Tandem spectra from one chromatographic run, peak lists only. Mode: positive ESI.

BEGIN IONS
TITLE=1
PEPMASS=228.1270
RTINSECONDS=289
82.066 9
83.085 9
83.092 3
100.076 100
101.075 4
105.033 4
110.060 6
111.044 47
118.066 7
118.073 5
119.071 8
119.076 4
128.060 8
128.068 11
143.086 4
145.080 8
146.081 19
165.095 3
168.081 10
182.156 57
183.158 11
183.167 5
187.119 4
188.055 4
195.103 4
199.066 5
210.150 5
END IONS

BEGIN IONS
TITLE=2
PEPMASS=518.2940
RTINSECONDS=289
87.047 53
89.058 39
89.064 44
103.044 23
114.092 22
132.105 34
133.089 33
139.129 20
140.069 22
147.107 22
207.066 31
233.083 20
242.191 21
265.111 52
300.108 23
331.173 24
370.174 26
371.184 18
381.173 20
391.987 29
411.225 19
430.254 21
455.218 32
461.195 19
471.233 19
477.077 36
483.275 21
518.298 100
END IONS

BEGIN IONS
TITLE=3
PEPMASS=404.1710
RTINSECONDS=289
95.091 69
112.112 94
114.090 45
140.073 48
146.111 61
149.025 58
149.034 62
171.008 57
185.075 65
193.046 63
206.026 44
207.064 100
224.173 61
229.043 63
230.064 58
235.059 50
239.060 59
265.105 49
281.132 50
281.147 91
322.115 65
323.161 62
359.146 52
363.126 45
363.190 45
386.173 75
387.138 65
387.236 50
END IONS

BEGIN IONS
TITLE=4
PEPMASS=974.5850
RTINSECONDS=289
133.090 10
137.054 3
173.059 4
177.118 6
243.122 4
283.178 5
287.151 5
305.162 3
419.240 5
455.203 3
631.353 3
748.368 4
930.286 3
957.550 85
958.542 40
958.585 13
974.575 100
END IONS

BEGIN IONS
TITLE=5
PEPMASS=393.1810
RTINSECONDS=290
111.042 10
116.029 10
121.066 7
123.118 8
138.061 7
147.046 9
149.029 33
153.134 7
157.048 8
192.138 10
197.046 25
207.067 12
215.052 41
219.104 10
233.071 8
258.990 10
273.094 100
274.154 7
289.104 13
289.118 8
305.149 9
312.123 9
333.145 8
335.080 9
347.157 11
365.216 8
376.239 10
393.183 19
END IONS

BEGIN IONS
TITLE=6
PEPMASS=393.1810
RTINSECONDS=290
99.052 16
110.106 20
149.026 47
150.034 18
157.053 21
159.126 20
166.022 14
173.061 18
177.096 16
189.054 22
207.069 13
215.052 77
222.241 19
273.089 100
273.104 84
277.039 27
277.068 14
277.106 16
300.186 17
310.880 16
313.119 14
331.170 26
332.171 14
333.151 14
347.150 15
347.183 21
375.201 21
376.092 16
END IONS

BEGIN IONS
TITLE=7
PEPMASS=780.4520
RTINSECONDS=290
89.062 9
117.091 3
133.079 6
133.088 29
134.089 4
155.071 13
173.079 4
175.087 3
175.097 6
177.117 20
199.094 4
243.120 7
265.167 4
287.145 4
305.156 4
349.189 7
350.186 3
525.287 5
613.349 3
631.353 4
719.406 6
763.432 100
763.487 3
764.409 8
764.441 37
780.458 39
END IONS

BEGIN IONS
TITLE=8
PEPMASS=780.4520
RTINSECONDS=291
89.058 8
99.049 7
111.043 6
131.066 8
133.087 37
155.076 6
173.082 9
175.100 7
177.115 30
195.124 12
199.093 10
200.109 6
221.139 9
243.130 6
261.133 6
265.167 6
305.159 7
349.184 7
393.216 15
437.255 7
481.271 6
525.304 7
631.354 7
719.412 6
722.660 8
763.432 100
764.439 58
780.458 61
END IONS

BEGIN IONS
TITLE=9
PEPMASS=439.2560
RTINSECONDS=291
238.217 44
239.221 6
256.227 100
257.229 14
END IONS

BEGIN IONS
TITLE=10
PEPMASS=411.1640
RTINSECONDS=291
107.088 28
114.093 100
114.103 36
123.119 28
127.069 41
149.020 36
157.050 67
163.137 31
182.153 39
189.051 58
191.042 38
197.042 54
205.053 44
210.156 54
215.089 38
215.099 50
234.941 32
268.216 33
277.030 72
294.129 28
297.132 32
308.145 30
312.099 33
329.148 29
353.093 31
353.176 45
393.196 28
411.162 67
END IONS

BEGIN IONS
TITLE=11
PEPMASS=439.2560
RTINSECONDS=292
238.218 44
239.219 7
256.227 100
257.233 12
END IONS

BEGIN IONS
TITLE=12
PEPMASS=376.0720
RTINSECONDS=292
149.023 64
149.032 15
171.007 32
185.064 7
207.065 44
208.065 5
229.048 100
230.058 7
END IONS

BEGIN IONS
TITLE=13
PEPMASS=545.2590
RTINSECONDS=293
155.078 64
161.066 43
201.083 41
207.065 87
207.077 51
218.156 43
228.158 53
235.150 100
239.154 62
251.120 46
265.111 84
265.150 92
289.160 42
322.106 43
338.102 43
343.136 46
373.202 39
388.181 43
397.135 66
398.134 80
401.144 43
433.235 86
449.307 43
491.235 80
501.379 39
522.905 42
523.267 61
529.263 61
END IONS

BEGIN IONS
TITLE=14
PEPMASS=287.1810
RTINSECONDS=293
98.095 5
106.033 5
108.042 4
108.052 4
123.055 39
123.064 8
145.112 5
159.088 4
170.104 6
191.141 6
205.133 100
206.133 5
206.141 13
269.231 6
END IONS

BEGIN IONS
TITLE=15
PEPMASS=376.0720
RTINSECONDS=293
149.024 98
150.028 4
171.007 62
185.056 4
207.066 53
208.066 3
229.048 100
230.053 12
END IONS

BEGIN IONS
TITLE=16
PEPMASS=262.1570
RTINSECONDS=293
81.072 7
93.067 5
98.035 100
105.032 13
105.037 8
105.070 6
117.073 6
124.112 14
129.070 5
130.077 5
133.028 9
133.108 7
136.085 8
137.056 6
140.033 5
141.076 6
143.087 13
145.102 11
147.081 12
153.070 6
164.096 5
171.085 13
180.114 18
186.051 6
186.092 5
199.113 6
204.065 6
205.059 5
END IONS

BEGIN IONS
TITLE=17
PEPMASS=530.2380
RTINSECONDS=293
89.060 62
133.083 31
143.112 37
204.145 45
207.069 58
250.096 31
265.107 33
275.192 38
288.082 60
295.051 47
320.156 37
342.109 35
344.039 52
382.116 49
382.196 43
407.271 43
431.204 39
438.268 45
457.484 35
458.276 45
466.194 55
485.178 35
487.899 44
490.238 80
495.182 100
501.764 79
513.179 47
513.306 46
END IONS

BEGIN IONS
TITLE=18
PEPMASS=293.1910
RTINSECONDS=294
91.055 41
95.087 11
112.117 12
117.066 16
120.016 13
123.042 12
129.062 58
129.071 34
146.073 13
147.012 14
149.021 17
151.044 38
162.058 11
163.036 22
169.075 15
177.047 11
179.034 92
179.045 31
191.072 15
193.054 11
197.087 13
203.040 13
211.144 100
211.156 15
212.153 12
236.133 16
276.122 12
276.192 11
END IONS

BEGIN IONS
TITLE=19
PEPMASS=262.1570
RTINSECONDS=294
77.040 13
79.049 16
91.052 12
96.018 12
96.085 12
98.035 100
99.040 12
105.032 56
105.042 10
105.073 11
105.079 10
118.016 10
121.102 12
129.073 11
143.049 13
143.084 13
145.104 11
164.038 19
171.091 9
174.132 10
180.115 12
186.093 29
187.134 10
190.106 14
192.102 18
202.104 9
244.179 16
247.110 11
END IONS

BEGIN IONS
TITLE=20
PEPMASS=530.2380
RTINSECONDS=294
81.075 21
89.064 24
108.081 21
115.078 25
141.074 36
149.022 22
206.124 37
207.103 45
210.161 32
265.112 31
269.157 27
320.220 21
325.179 21
329.167 22
365.072 27
371.215 22
409.266 25
411.069 28
415.196 44
418.097 30
428.149 28
452.299 25
487.195 39
501.263 100
508.206 21
510.268 24
512.295 29
522.258 27
END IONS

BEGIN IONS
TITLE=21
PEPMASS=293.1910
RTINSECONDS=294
91.057 11
108.022 7
109.072 7
113.024 8
121.035 27
129.069 52
134.042 11
136.044 6
149.023 23
154.083 6
162.102 14
163.042 11
166.043 5
171.124 10
178.082 6
179.036 100
180.035 9
180.136 10
191.108 5
203.041 10
208.110 8
211.147 17
236.220 9
237.165 9
248.133 7
275.089 8
276.190 8
276.211 6
END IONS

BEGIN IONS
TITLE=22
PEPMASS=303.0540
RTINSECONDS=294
91.058 10
111.009 17
121.033 7
121.040 21
123.078 8
129.017 29
139.002 17
139.051 83
140.054 8
145.061 7
145.990 7
153.116 7
157.072 7
159.061 12
165.093 8
170.116 8
175.135 7
176.144 17
176.957 7
177.141 8
203.115 24
203.133 7
204.099 7
204.140 47
222.114 9
222.150 100
257.121 8
258.150 11
END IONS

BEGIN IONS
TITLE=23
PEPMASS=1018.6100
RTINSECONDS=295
133.084 4
155.073 3
177.109 3
287.153 8
313.170 2
332.174 3
375.204 8
507.264 2
743.745 4
763.419 3
957.556 4
1001.578 71
1002.581 56
1003.608 2
1018.602 100
END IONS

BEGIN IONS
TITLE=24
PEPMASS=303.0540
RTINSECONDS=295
69.003 14
81.074 15
100.015 13
111.005 17
111.013 22
113.014 16
115.054 12
121.040 81
121.091 23
129.017 93
135.014 14
139.006 52
139.049 87
170.068 12
173.120 14
176.141 12
204.136 29
204.148 25
215.114 16
221.119 13
221.129 23
222.140 13
222.156 100
226.127 19
226.164 16
227.090 17
242.199 15
257.105 13
END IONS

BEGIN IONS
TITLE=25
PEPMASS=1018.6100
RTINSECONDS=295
89.062 3
133.083 2
221.137 2
226.123 3
287.144 3
287.157 7
289.173 2
365.232 2
415.253 2
455.264 4
721.427 3
771.308 2
782.445 2
807.437 2
809.218 2
1001.579 60
1002.297 2
1002.578 26
1002.614 7
1003.587 3
1018.602 100
END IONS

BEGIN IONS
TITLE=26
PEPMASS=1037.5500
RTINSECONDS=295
318.114 90
461.268 100
641.202 72
666.186 69
670.638 85
701.721 72
726.382 79
738.873 69
863.319 82
946.352 67
1016.536 74
END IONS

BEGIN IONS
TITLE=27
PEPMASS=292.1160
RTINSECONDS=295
91.051 9
99.037 10
105.034 7
117.066 10
127.056 6
129.068 7
140.982 6
149.018 8
149.024 9
151.041 10
162.102 7
163.044 7
164.859 6
165.075 9
179.035 100
179.048 15
190.957 6
191.133 6
192.029 12
192.074 10
203.037 15
204.145 8
210.152 8
211.146 12
234.062 35
246.152 6
263.103 8
274.098 8
END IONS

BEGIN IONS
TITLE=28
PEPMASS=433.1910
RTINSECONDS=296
115.053 37
134.097 56
135.087 44
149.022 59
155.045 34
162.086 56
190.089 52
194.117 100
194.132 37
206.081 35
218.119 27
240.123 60
252.123 36
252.198 34
255.073 44
292.133 26
300.149 49
323.172 30
331.120 33
333.124 29
335.120 40
351.157 64
354.091 34
369.188 38
393.144 40
415.149 40
415.236 26
416.220 33
END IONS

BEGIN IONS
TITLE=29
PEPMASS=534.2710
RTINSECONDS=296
77.044 70
114.097 42
177.093 42
207.067 77
231.090 40
244.076 66
261.123 67
270.072 41
270.140 39
279.087 43
320.092 42
325.150 43
340.282 42
350.187 39
361.207 41
364.209 65
381.189 49
393.211 48
403.819 52
407.152 41
410.784 41
411.268 47
432.158 45
435.328 100
437.210 43
454.220 69
517.139 42
517.275 51
END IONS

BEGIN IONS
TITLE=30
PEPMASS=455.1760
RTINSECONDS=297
86.103 5
88.040 5
112.114 4
114.094 7
126.061 8
149.020 14
149.026 24
155.137 7
156.132 5
157.060 5
165.094 5
174.148 4
183.118 5
199.077 4
207.066 100
208.067 6
248.107 4
255.197 5
265.115 9
266.115 6
325.114 5
331.177 6
346.181 4
347.117 4
396.191 4
409.162 8
426.227 4
455.181 9
END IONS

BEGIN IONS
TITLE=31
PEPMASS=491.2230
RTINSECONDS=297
89.061 85
127.076 41
133.091 98
150.086 37
165.020 42
174.148 77
193.054 56
207.063 58
207.071 85
215.056 55
226.097 30
235.184 34
237.073 38
243.019 36
252.087 100
265.075 61
301.886 66
320.260 45
344.148 47
351.124 50
360.087 38
371.170 49
399.340 50
402.285 55
432.122 32
454.220 39
473.273 30
474.261 31
END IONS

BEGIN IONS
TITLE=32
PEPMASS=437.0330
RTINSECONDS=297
112.119 4
149.025 3
207.060 7
245.015 3
245.047 5
254.214 100
255.215 14
265.106 8
274.184 4
342.157 4
356.158 4
END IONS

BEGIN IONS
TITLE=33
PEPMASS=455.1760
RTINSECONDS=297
59.054 6
59.058 6
102.056 8
112.113 7
114.091 13
135.089 6
149.021 12
149.026 34
149.035 12
159.084 6
191.084 6
207.068 100
208.076 12
228.162 8
237.112 6
247.094 6
255.216 6
257.104 7
265.099 6
278.222 6
293.170 6
369.129 8
373.109 7
397.290 9
398.269 7
426.718 6
437.233 6
438.301 6
END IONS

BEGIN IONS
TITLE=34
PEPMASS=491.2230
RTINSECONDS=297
95.085 41
102.058 31
127.109 26
149.024 76
158.071 93
174.146 26
174.154 35
175.150 29
192.154 30
193.048 27
207.061 35
235.976 35
238.151 29
248.008 31
252.077 26
255.071 33
265.107 70
266.149 68
277.987 29
281.075 29
313.683 26
320.256 100
407.165 36
427.293 42
455.297 26
473.249 26
474.056 25
474.286 26
END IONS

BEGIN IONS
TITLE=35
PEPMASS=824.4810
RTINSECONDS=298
89.062 5
122.038 4
133.077 6
133.088 16
151.099 6
155.065 6
177.114 23
221.143 4
223.151 4
261.137 9
375.207 6
393.215 5
407.171 4
419.221 5
464.048 4
525.291 9
562.259 5
603.062 5
619.126 6
657.363 7
662.312 4
763.425 4
764.404 5
806.123 5
807.461 100
808.449 22
808.478 7
824.490 29
END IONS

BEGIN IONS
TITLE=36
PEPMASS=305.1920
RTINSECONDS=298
81.043 6
83.019 3
95.060 4
108.087 7
112.120 4
118.035 4
122.061 3
123.055 95
124.055 4
124.063 13
141.067 29
141.074 9
142.044 4
147.086 3
147.095 6
163.118 3
179.090 3
205.132 42
206.138 3
206.147 8
223.044 4
223.144 100
224.146 10
224.156 9
258.994 3
259.197 3
288.205 3
END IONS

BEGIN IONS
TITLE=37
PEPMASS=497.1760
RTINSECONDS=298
349.184 100
350.189 11
END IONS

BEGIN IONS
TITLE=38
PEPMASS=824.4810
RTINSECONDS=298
87.046 12
133.087 53
177.118 77
207.081 13
221.135 11
287.123 10
359.249 17
371.226 12
420.027 13
421.103 16
476.039 14
516.166 14
525.286 11
587.327 15
603.923 12
605.846 11
616.167 10
616.794 13
638.250 11
720.423 12
763.427 11
764.047 15
807.246 12
807.445 64
807.470 57
807.505 11
808.464 56
824.488 100
END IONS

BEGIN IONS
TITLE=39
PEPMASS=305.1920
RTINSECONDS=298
81.047 7
95.061 4
123.056 100
124.056 4
141.068 28
205.134 28
205.148 5
223.144 74
224.148 8
224.161 4
END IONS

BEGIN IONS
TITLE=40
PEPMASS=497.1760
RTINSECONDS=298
207.063 5
349.184 100
350.180 4
350.195 5
END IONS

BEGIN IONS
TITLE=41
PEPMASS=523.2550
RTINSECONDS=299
89.059 15
89.064 27
95.049 22
109.067 20
133.089 100
133.099 20
155.077 22
164.105 15
195.126 16
197.131 29
201.125 16
207.064 25
207.074 29
235.063 15
260.131 21
278.049 20
288.144 16
322.249 19
346.198 22
347.152 24
368.142 21
372.284 17
421.028 19
488.236 17
502.797 15
506.153 22
507.289 18
513.428 15
END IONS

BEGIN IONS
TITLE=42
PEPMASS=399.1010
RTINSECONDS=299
149.024 100
167.037 4
189.055 12
207.065 74
208.069 9
265.108 11
END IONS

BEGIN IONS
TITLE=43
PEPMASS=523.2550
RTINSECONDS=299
67.054 11
89.061 100
111.041 11
133.085 31
149.029 12
155.073 35
176.075 13
207.066 24
207.075 14
246.075 12
261.143 14
290.139 11
298.121 11
343.174 12
344.117 16
349.099 12
350.227 11
361.085 26
365.090 11
370.245 15
442.802 15
443.142 11
490.214 22
505.190 13
505.309 13
506.165 12
506.286 18
506.304 13
END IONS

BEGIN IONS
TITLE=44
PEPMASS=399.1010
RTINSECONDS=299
149.023 100
150.026 4
175.039 3
189.058 11
207.065 88
208.067 7
208.079 4
265.101 7
265.112 10
END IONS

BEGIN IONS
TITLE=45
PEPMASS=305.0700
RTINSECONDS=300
95.058 11
99.079 9
109.038 20
120.090 14
123.056 81
124.042 10
141.065 33
141.076 15
145.092 7
146.084 12
146.105 7
147.044 11
149.023 13
157.066 9
157.121 23
170.075 8
175.038 8
179.032 12
180.042 8
204.116 10
205.135 32
206.113 9
206.120 9
208.134 8
223.146 100
224.149 13
224.161 8
261.112 7
END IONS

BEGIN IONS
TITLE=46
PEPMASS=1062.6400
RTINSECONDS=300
111.049 6
133.084 10
155.072 3
177.108 3
177.118 4
221.134 8
221.146 5
239.152 7
287.152 4
327.195 3
331.167 3
419.216 4
486.182 6
610.303 3
719.404 5
728.296 4
732.207 5
763.437 8
851.479 4
864.292 3
869.131 4
870.525 3
957.529 4
990.313 4
1045.597 100
1046.594 38
1046.627 31
1047.636 9
END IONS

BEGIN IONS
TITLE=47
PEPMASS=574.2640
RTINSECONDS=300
121.085 8
207.066 8
208.072 7
215.094 8
291.145 12
301.126 9
329.088 11
366.663 8
412.200 8
412.961 8
417.100 14
417.253 9
421.058 7
439.220 8
474.216 12
483.285 8
486.742 14
493.158 8
501.763 14
528.225 10
530.283 8
545.284 100
545.769 13
545.785 23
546.294 10
553.266 21
556.203 9
557.228 10
END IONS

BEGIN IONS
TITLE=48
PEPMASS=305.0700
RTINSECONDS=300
71.086 26
81.035 27
99.077 28
105.035 24
109.027 27
119.083 29
121.101 21
123.055 69
141.064 31
143.086 23
149.073 21
150.100 23
151.107 24
157.120 78
157.130 32
179.035 42
179.044 27
187.083 26
187.116 23
205.131 23
205.142 47
206.120 26
207.136 23
210.055 23
217.122 25
223.150 100
224.144 54
245.211 31
END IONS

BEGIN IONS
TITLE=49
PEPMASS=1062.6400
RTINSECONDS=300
177.111 3
199.095 2
201.123 2
243.127 4
263.147 2
285.131 2
327.204 2
331.180 5
332.179 3
461.265 2
614.302 2
675.365 2
730.816 2
734.589 3
734.902 2
807.451 2
883.410 2
896.391 2
1044.286 2
1045.609 51
1046.602 28
1062.627 100
END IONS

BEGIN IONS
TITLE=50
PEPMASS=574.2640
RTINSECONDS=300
125.064 7
162.109 6
163.115 11
206.161 8
207.064 14
211.137 6
227.096 9
235.095 8
241.160 6
264.148 7
302.124 6
381.784 10
382.215 8
387.155 10
427.269 8
433.183 8
439.287 14
440.223 9
448.702 6
453.082 6
458.186 10
473.347 8
474.113 16
520.747 9
545.292 100
545.788 12
551.875 9
553.255 12
END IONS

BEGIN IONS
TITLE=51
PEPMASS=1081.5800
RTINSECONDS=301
559.160 61
748.244 57
879.109 34
898.905 44
983.479 65
992.315 48
1024.297 100
1061.154 35
1075.217 41
END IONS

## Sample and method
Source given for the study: cover crops
Preparation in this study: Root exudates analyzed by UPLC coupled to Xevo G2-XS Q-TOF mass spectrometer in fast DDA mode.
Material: root exudate
Study: CoverCrop RootExudates LCMS/MS DDA
MassIVE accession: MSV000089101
